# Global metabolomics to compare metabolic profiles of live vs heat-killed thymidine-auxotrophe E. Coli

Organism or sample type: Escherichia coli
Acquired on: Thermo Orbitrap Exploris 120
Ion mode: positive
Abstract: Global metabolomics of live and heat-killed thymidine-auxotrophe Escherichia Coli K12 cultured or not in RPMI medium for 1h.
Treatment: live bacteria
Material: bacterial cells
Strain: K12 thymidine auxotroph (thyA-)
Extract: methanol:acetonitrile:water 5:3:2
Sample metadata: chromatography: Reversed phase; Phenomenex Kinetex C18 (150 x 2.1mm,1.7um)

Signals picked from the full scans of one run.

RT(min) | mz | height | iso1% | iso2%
0.61 | 312.782 | 4.4e4 | - | -
0.61 | 432.754 | 4.2e4 | - | -
0.61 | 412.041 | 4.0e4 | - | -
0.61 | 436.796 | 3.8e4 | - | -
0.61 | 474.739 | 3.7e4 | - | -
0.61 | 300.816 | 3.7e4 | - | -
0.61 | 332.798 | 3.4e4 | - | -
0.61 | 331.921 | 3.4e4 | - | -
0.61 | 376.793 | 3.4e4 | - | -
0.61 | 223.972 | 3.0e4 | - | -
0.62 | 158.922 | 6.0e5 | - | -
0.62 | 278.881 | 5.0e5 | - | -
0.62 | 382.866 | 1.9e5 | - | -
0.62 | 398.840 | 1.8e5 | - | -
0.62 | 174.896 | 1.7e5 | - | -
0.62 | 240.925 | 1.2e5 | - | -
0.62 | 294.855 | 1.2e5 | - | -
0.62 | 420.822 | 9.3e4 | - | -
0.62 | 409.960 | 8.8e4 | - | -
0.62 | 374.795 | 7.4e4 | - | -
0.62 | 404.848 | 7.2e4 | 36 | -
0.62 | 316.837 | 6.1e4 | - | -
0.62 | 352.813 | 5.8e4 | - | -
0.62 | 414.814 | 5.0e4 | - | -
0.62 | 160.920 | 5.0e4 | - | -
0.62 | 212.852 | 4.5e4 | - | -
0.62 | 280.879 | 4.5e4 | - | -
0.62 | 198.876 | 4.3e4 | - | -
0.62 | 425.934 | 4.1e4 | - | -
0.62 | 518.799 | 3.9e4 | - | -
0.62 | 256.899 | 3.9e4 | - | -
0.62 | 434.751 | 3.8e4 | - | -
0.62 | 478.780 | 3.6e4 | - | -
0.62 | 177.135 | 3.5e4 | - | -
0.62 | 462.806 | 3.4e4 | - | -
0.62 | 402.803 | 3.3e4 | - | -
0.62 | 170.854 | 3.3e4 | - | -
0.62 | 244.896 | 3.2e4 | - | -
0.62 | 567.875 | 3.1e4 | - | -
0.62 | 262.907 | 7.0e5 | - | -
0.62 | 346.041 | 6.0e5 | 10 | -
0.62 | 156.042 | 5.3e5 | - | -
0.62 | 368.023 | 2.0e5 | - | -
0.62 | 300.863 | 1.6e5 | - | -
0.62 | 362.015 | 1.5e5 | - | -
0.62 | 262.103 | 1.2e5 | - | -
0.62 | 383.997 | 1.1e5 | - | -
0.62 | 140.068 | 9.7e4 | - | -
0.62 | 113.000 | 8.3e4 | - | -
0.62 | 120.091 | 8.1e4 | - | -
0.62 | 487.982 | 6.3e4 | - | -
0.62 | 157.061 | 6.2e4 | - | -
0.62 | 466.000 | 6.1e4 | - | -
0.62 | 292.114 | 5.8e4 | - | -
0.62 | 503.956 | 5.0e4 | - | -
0.62 | 322.863 | 4.8e4 | - | -
0.62 | 502.825 | 4.4e4 | - | -
0.62 | 425.982 | 4.2e4 | - | -
0.62 | 158.040 | 3.9e4 | - | -
0.62 | 284.085 | 3.8e4 | - | -
0.62 | 260.870 | 3.5e4 | - | -
0.62 | 257.147 | 4.7e5 | - | -
0.62 | 328.023 | 9.0e4 | - | -
0.62 | 344.845 | 5.1e4 | - | -
0.62 | 283.040 | 4.5e4 | - | -
0.62 | 857.729 | 4.2e4 | - | -
0.62 | 207.086 | 3.7e4 | - | -
0.62 | 908.242 | 3.7e4 | - | -
0.62 | 122.027 | 3.4e4 | - | -
0.62 | 176.894 | 3.1e4 | - | -
0.62 | 480.842 | 2.9e4 | - | -
0.63 | 290.067 | 5.5e5 | 10 | -
0.63 | 123.055 | 3.5e5 | - | -
0.63 | 250.074 | 3.4e5 | - | -
0.63 | 161.092 | 2.5e5 | - | -
0.63 | 261.058 | 1.7e5 | - | -
0.63 | 306.041 | 1.7e5 | - | -
0.63 | 312.049 | 1.3e5 | - | -
0.63 | 375.054 | 8.1e4 | - | -
0.63 | 938.755 | 7.6e4 | 64 | -
0.63 | 183.074 | 6.6e4 | - | -
0.63 | 410.026 | 6.6e4 | - | -
0.63 | 293.051 | 6.3e4 | - | -
0.63 | 294.093 | 5.2e4 | - | -
0.63 | 104.071 | 5.1e4 | - | -
0.63 | 306.049 | 4.9e4 | - | -
0.63 | 201.927 | 4.4e4 | - | -
0.63 | 116.071 | 6.6e5 | - | -
0.63 | 542.069 | 5.9e5 | 19 | -
0.63 | 255.095 | 5.8e5 | - | -
0.63 | 708.081 | 4.5e5 | 27 | -
0.63 | 784.076 | 3.2e5 | 15 | -
0.63 | 73.791 | 2.6e5 | - | -
0.63 | 806.058 | 2.3e5 | - | -
0.63 | 217.068 | 2.3e5 | - | -
0.63 | 524.058 | 1.5e5 | - | -
0.63 | 702.073 | 1.5e5 | - | -
0.63 | 277.077 | 1.3e5 | - | -
0.63 | 271.069 | 1.2e5 | - | -
0.63 | 260.124 | 1.1e5 | - | -
0.63 | 724.055 | 1.1e5 | - | -
0.63 | 766.040 | 1.0e5 | - | -
0.63 | 828.040 | 1.0e5 | - | -
0.63 | 203.053 | 7.6e4 | - | -
0.63 | 215.103 | 7.4e4 | - | -
0.63 | 277.032 | 4.4e4 | - | -
0.63 | 642.083 | 3.9e4 | - | -
0.63 | 595.988 | 3.8e4 | - | -
0.63 | 950.248 | 3.1e4 | - | -
0.64 | 347.025 | 7.3e5 | - | -
0.64 | 369.007 | 1.8e5 | - | -
0.64 | 362.999 | 1.5e5 | - | -
0.64 | 80.049 | 1.2e5 | - | -
0.64 | 359.521 | 8.3e4 | - | -
0.64 | 186.131 | 6.5e4 | - | -
0.64 | 148.977 | 3.6e4 | - | -
0.64 | 268.821 | 3.5e4 | - | -
0.64 | 386.026 | 5.1e5 | - | -
0.64 | 392.034 | 4.7e5 | - | -
0.64 | 408.008 | 2.4e5 | - | -
0.64 | 490.011 | 2.3e5 | - | -
0.64 | 468.029 | 1.8e5 | - | -
0.64 | 349.067 | 1.6e5 | - | -
0.64 | 87.081 | 1.4e5 | - | -
0.64 | 208.982 | 1.0e5 | - | -
0.64 | 85.084 | 9.7e4 | - | -
0.64 | 244.093 | 8.7e4 | - | -
0.64 | 306.130 | 8.1e4 | - | -
0.64 | 114.092 | 7.5e4 | - | -
0.64 | 210.933 | 6.6e4 | - | -
0.64 | 100.989 | 3.2e4 | - | -
0.64 | 330.821 | 3.1e4 | - | -
0.65 | 386.047 | 3.8e5 | - | -
0.65 | 548.104 | 2.6e5 | - | -
0.65 | 285.085 | 2.0e5 | - | -
0.65 | 402.021 | 7.8e4 | - | -
0.65 | 437.966 | 3.9e4 | - | -
0.65 | 276.119 | 6.7e5 | 10 | -
0.65 | 204.028 | 1.0e5 | - | -
0.65 | 129.102 | 6.2e4 | - | -
0.66 | 309.089 | 7.1e5 | - | -
0.66 | 248.032 | 6.9e5 | - | -
0.66 | 194.118 | 6.7e5 | - | -
0.66 | 179.048 | 6.6e5 | - | -
0.66 | 153.041 | 6.5e5 | - | -
0.66 | 322.107 | 5.7e5 | - | -
0.66 | 130.086 | 5.1e5 | - | -
0.66 | 450.032 | 4.7e5 | 11 | -
0.66 | 166.072 | 4.6e5 | - | -
0.66 | 136.062 | 4.6e5 | - | -
0.66 | 203.139 | 4.2e5 | - | -
0.66 | 163.061 | 4.1e5 | - | -
0.66 | 304.187 | 3.7e5 | - | -
0.66 | 659.139 | 3.5e5 | - | -
0.66 | 392.214 | 3.3e5 | - | -
0.66 | 273.052 | 3.1e5 | - | -
0.66 | 190.013 | 2.8e5 | - | -
0.66 | 113.035 | 2.7e5 | - | -
0.66 | 210.112 | 2.7e5 | - | -
0.66 | 77.023 | 2.6e5 | - | -
0.66 | 374.037 | 2.6e5 | - | -
0.66 | 219.098 | 2.6e5 | - | -
0.66 | 328.091 | 2.3e5 | - | -
0.66 | 810.638 | 2.2e5 | 164 | -
0.66 | 174.039 | 1.8e5 | - | -
0.66 | 459.987 | 1.8e5 | - | -
0.66 | 331.030 | 1.8e5 | - | -
0.66 | 180.088 | 1.7e5 | - | -
0.66 | 466.006 | 1.7e5 | - | -
0.66 | 297.117 | 1.6e5 | - | -
0.66 | 183.084 | 1.6e5 | - | -
0.66 | 796.634 | 1.5e5 | 153 | -
0.66 | 84.044 | 1.5e5 | - | -
0.66 | 188.054 | 1.4e5 | - | -
0.66 | 613.159 | 1.4e5 | - | -
0.66 | 88.112 | 1.2e5 | - | -
0.66 | 334.099 | 1.1e5 | - | -
0.66 | 245.113 | 1.1e5 | - | -
0.66 | 309.048 | 1.0e5 | - | -
0.66 | 331.071 | 8.3e4 | - | -
0.66 | 291.064 | 7.9e4 | - | -
0.66 | 824.975 | 7.5e4 | - | -
0.66 | 266.043 | 6.2e4 | - | -
0.66 | 396.979 | 6.1e4 | - | -
0.66 | 362.010 | 5.9e4 | - | -
0.66 | 191.935 | 4.2e4 | - | -
0.66 | 227.201 | 4.1e4 | - | -
0.66 | 426.008 | 4.1e4 | - | -
0.66 | 267.268 | 3.9e4 | - | -
0.66 | 155.107 | 2.9e4 | - | -
0.66 | 175.002 | 6.5e5 | - | -
0.66 | 159.028 | 4.8e5 | - | -
0.66 | 182.985 | 4.1e5 | - | -
0.66 | 165.055 | 2.5e5 | - | -
0.66 | 119.086 | 2.2e5 | - | -
0.66 | 153.139 | 1.7e5 | - | -
0.66 | 472.014 | 1.6e5 | - | -
0.66 | 817.965 | 1.1e5 | - | -
0.66 | 487.988 | 1.1e5 | - | -
0.66 | 428.037 | 1.0e5 | - | -
0.66 | 397.987 | 1.0e5 | - | -
0.66 | 72.081 | 9.8e4 | - | -
0.66 | 162.022 | 9.6e4 | - | -
0.66 | 162.076 | 9.2e4 | - | -
0.66 | 481.970 | 8.9e4 | - | -
0.66 | 83.060 | 5.8e4 | - | -
0.66 | 569.991 | 5.5e4 | - | -
0.66 | 289.026 | 5.2e4 | - | -
0.66 | 115.076 | 5.2e4 | - | -
0.66 | 83.086 | 5.1e4 | - | -
0.66 | 199.169 | 4.8e4 | - | -
0.66 | 509.970 | 4.6e4 | - | -
0.66 | 280.097 | 4.1e4 | - | -
0.66 | 123.044 | 4.0e4 | - | -
0.66 | 591.973 | 4.0e4 | - | -
0.66 | 173.958 | 3.5e4 | - | -
0.66 | 223.963 | 3.4e4 | - | -
0.66 | 271.227 | 3.0e4 | - | -
0.66 | 141.114 | 5.5e5 | - | -
0.66 | 283.263 | 1.3e5 | - | -
0.66 | 74.096 | 1.2e5 | - | -
0.66 | 238.928 | 1.1e5 | - | -
0.66 | 76.039 | 1.1e5 | - | -
0.66 | 74.060 | 1.0e5 | - | -
0.66 | 69.045 | 1.0e5 | - | -
0.66 | 150.128 | 1.0e5 | - | -
0.66 | 174.957 | 9.0e4 | - | -
0.66 | 151.035 | 8.0e4 | - | -
0.66 | 88.076 | 5.7e4 | - | -
0.66 | 128.107 | 5.3e4 | - | -
0.66 | 173.078 | 5.1e4 | - | -
0.66 | 133.927 | 4.7e4 | - | -
0.66 | 241.216 | 4.6e4 | - | -
0.66 | 116.995 | 3.3e4 | - | -
0.66 | 195.102 | 3.1e4 | - | -
0.67 | 262.907 | 2.8e5 | - | -
0.67 | 110.522 | 9.0e4 | - | -
0.67 | 140.011 | 6.3e4 | - | -
0.67 | 238.863 | 5.9e4 | - | -
0.67 | 300.863 | 4.2e4 | - | -
0.67 | 213.185 | 3.9e4 | - | -
0.67 | 185.154 | 3.9e4 | - | -
0.67 | 268.821 | 3.8e4 | - | -
0.67 | 157.122 | 3.3e4 | - | -
0.67 | 222.889 | 6.9e4 | - | -
0.67 | 382.866 | 6.5e4 | - | -
0.67 | 118.089 | 5.2e4 | - | -
0.67 | 320.865 | 3.5e4 | - | -
0.68 | 90.507 | 1.0e5 | - | -
0.68 | 398.840 | 4.8e4 | - | -
0.68 | 371.316 | 4.1e4 | - | -
0.68 | 237.221 | 3.8e4 | - | -
0.68 | 110.522 | 8.3e4 | - | -
0.68 | 251.889 | 6.4e4 | - | -
0.68 | 173.960 | 3.5e4 | - | -
0.68 | 192.138 | 3.3e4 | - | -
0.69 | 272.862 | 4.2e4 | - | -
0.69 | 176.952 | 4.1e4 | - | -
0.69 | 182.985 | 4.1e5 | - | -
0.70 | 174.953 | 2.3e5 | - | -
0.70 | 170.961 | 4.2e4 | - | -
0.70 | 253.216 | 2.9e4 | - | -
0.71 | 172.956 | 7.5e5 | - | -
0.71 | 166.072 | 1.0e5 | - | -
0.71 | 275.934 | 7.0e4 | - | -
0.71 | 392.821 | 3.4e4 | - | -
0.71 | 190.967 | 3.1e4 | - | -
0.71 | 82.537 | 3.9e5 | - | -
0.71 | 291.907 | 2.7e5 | - | -
0.71 | 229.907 | 2.2e5 | - | -
0.71 | 131.930 | 1.5e5 | - | -
0.71 | 126.987 | 9.7e4 | - | -
0.71 | 252.944 | 6.7e4 | - | -
0.71 | 620.100 | 6.2e4 | - | -
0.71 | 119.001 | 5.2e4 | - | -
0.71 | 370.839 | 4.9e4 | - | -
0.71 | 117.982 | 4.4e4 | - | -
0.71 | 151.937 | 4.2e4 | - | -
0.71 | 270.933 | 4.0e4 | - | -
0.71 | 444.015 | 3.8e4 | - | -
0.71 | 262.103 | 3.7e4 | - | -
0.71 | 332.934 | 3.0e4 | - | -
0.71 | 284.267 | 3.0e4 | - | -
0.71 | 276.132 | 2.9e4 | - | -
0.71 | 113.964 | 5.4e5 | - | -
0.71 | 193.930 | 4.9e5 | - | -
0.71 | 234.957 | 4.0e5 | - | -
0.71 | 211.941 | 2.7e5 | - | -
0.71 | 308.079 | 1.4e5 | - | -
0.71 | 149.940 | 1.0e5 | - | -
0.71 | 177.958 | 8.7e4 | - | -
0.71 | 231.904 | 8.3e4 | - | -
0.71 | 348.857 | 6.8e4 | - | -
0.71 | 308.106 | 5.9e4 | - | -
0.71 | 182.104 | 5.8e4 | - | -
0.71 | 138.495 | 4.7e4 | - | -
0.71 | 213.941 | 4.2e4 | - | -
0.71 | 293.907 | 4.0e4 | - | -
0.71 | 268.891 | 3.3e4 | - | -
0.72 | 459.987 | 1.8e5 | - | -
0.72 | 224.948 | 1.7e5 | - | -
0.72 | 236.957 | 1.7e5 | - | -
0.72 | 218.984 | 1.3e5 | - | -
0.72 | 68.993 | 9.3e4 | - | -
0.72 | 203.007 | 5.3e4 | - | -
0.72 | 308.072 | 4.4e4 | - | -
0.72 | 349.118 | 4.3e4 | - | -
0.72 | 207.986 | 3.7e4 | - | -
0.72 | 97.534 | 3.3e4 | - | -
0.72 | 308.113 | 3.3e4 | - | -
0.72 | 232.961 | 3.1e4 | - | -
0.72 | 84.044 | 2.9e4 | - | -
0.72 | 102.034 | 4.2e5 | - | -
0.72 | 372.545 | 4.1e5 | 25 | -
0.72 | 105.520 | 1.2e5 | - | -
0.72 | 744.083 | 1.0e5 | - | -
0.72 | 233.059 | 7.5e4 | - | -
0.72 | 86.097 | 6.3e4 | - | -
0.72 | 77.023 | 5.7e4 | - | -
0.72 | 253.065 | 5.6e4 | - | -
0.73 | 141.114 | 6.7e5 | 7 | -
0.73 | 125.986 | 1.7e5 | - | -
0.73 | 195.968 | 1.4e5 | - | -
0.73 | 252.073 | 1.3e5 | - | -
0.73 | 238.952 | 6.5e4 | - | -
0.73 | 210.009 | 5.1e4 | - | -
0.73 | 235.960 | 4.6e4 | - | -
0.73 | 448.291 | 4.0e4 | - | -
0.73 | 239.935 | 3.7e4 | - | -
0.73 | 106.520 | 3.5e4 | - | -
0.73 | 187.000 | 1.9e5 | - | -
0.73 | 404.025 | 1.3e5 | - | -
0.73 | 308.082 | 1.1e5 | - | -
0.73 | 285.917 | 9.2e4 | - | -
0.73 | 615.175 | 8.2e4 | 28 | -
0.73 | 145.990 | 7.9e4 | - | -
0.73 | 96.515 | 5.2e4 | - | -
0.73 | 112.520 | 3.9e4 | - | -
0.73 | 275.960 | 3.8e4 | - | -
0.73 | 150.058 | 3.3e4 | - | -
0.73 | 182.528 | 3.1e4 | - | -
0.74 | 158.003 | 2.2e5 | - | -
0.74 | 362.010 | 6.7e4 | - | -
0.74 | 142.967 | 6.0e4 | - | -
0.74 | 186.009 | 4.1e4 | - | -
0.74 | 125.964 | 3.3e4 | - | -
0.74 | 229.975 | 3.0e4 | - | -
0.74 | 127.979 | 1.3e5 | - | -
0.74 | 181.996 | 5.3e4 | - | -
0.74 | 165.983 | 5.3e4 | - | -
0.74 | 108.023 | 3.9e4 | - | -
0.74 | 120.024 | 3.0e4 | - | -
0.75 | 100.510 | 4.9e5 | - | -
0.75 | 118.528 | 2.0e5 | - | -
0.75 | 214.004 | 1.0e5 | - | -
0.75 | 170.096 | 8.2e4 | - | -
0.75 | 329.160 | 4.6e4 | - | -
0.75 | 161.970 | 3.9e4 | - | -
0.75 | 109.515 | 3.9e4 | - | -
0.75 | 103.019 | 3.9e4 | - | -
0.75 | 158.154 | 3.7e4 | - | -
0.75 | 168.990 | 3.5e4 | - | -
0.75 | 102.034 | 5.4e5 | - | -
0.75 | 112.018 | 4.2e5 | - | -
0.75 | 70.013 | 2.0e5 | - | -
0.75 | 190.988 | 1.9e5 | - | -
0.75 | 128.951 | 1.6e5 | - | -
0.75 | 168.983 | 1.2e5 | - | -
0.75 | 98.014 | 8.7e4 | - | -
0.75 | 108.518 | 8.1e4 | - | -
0.75 | 404.236 | 7.6e4 | - | -
0.75 | 144.982 | 7.1e4 | - | -
0.75 | 169.006 | 4.9e4 | - | -
0.75 | 145.035 | 3.6e4 | - | -
0.75 | 214.988 | 3.0e4 | - | -
0.75 | 123.040 | 3.0e4 | - | -
0.75 | 113.964 | 7.2e5 | - | -
0.75 | 99.531 | 3.3e5 | - | -
0.75 | 130.008 | 4.7e4 | - | -
0.75 | 107.518 | 4.0e4 | - | -
0.75 | 210.933 | 3.3e4 | - | -
0.76 | 81.521 | 7.4e5 | - | -
0.76 | 193.930 | 2.9e5 | - | -
0.76 | 125.986 | 1.5e5 | - | -
0.76 | 169.977 | 1.0e5 | - | -
0.76 | 165.055 | 7.2e4 | - | -
0.76 | 134.039 | 4.1e4 | - | -
0.76 | 139.988 | 3.7e4 | - | -
0.76 | 140.988 | 2.9e4 | - | -
0.76 | 182.081 | 3.4e5 | 9 | -
0.76 | 77.999 | 2.2e5 | - | -
0.76 | 119.536 | 1.9e5 | - | -
0.76 | 182.029 | 1.7e5 | - | -
0.76 | 186.993 | 1.2e5 | - | -
0.76 | 186.981 | 8.8e4 | - | -
0.76 | 83.536 | 7.7e4 | - | -
0.76 | 143.040 | 6.2e4 | - | -
0.76 | 281.946 | 4.3e4 | - | -
0.76 | 143.959 | 4.1e4 | - | -
0.77 | 97.515 | 3.5e5 | - | -
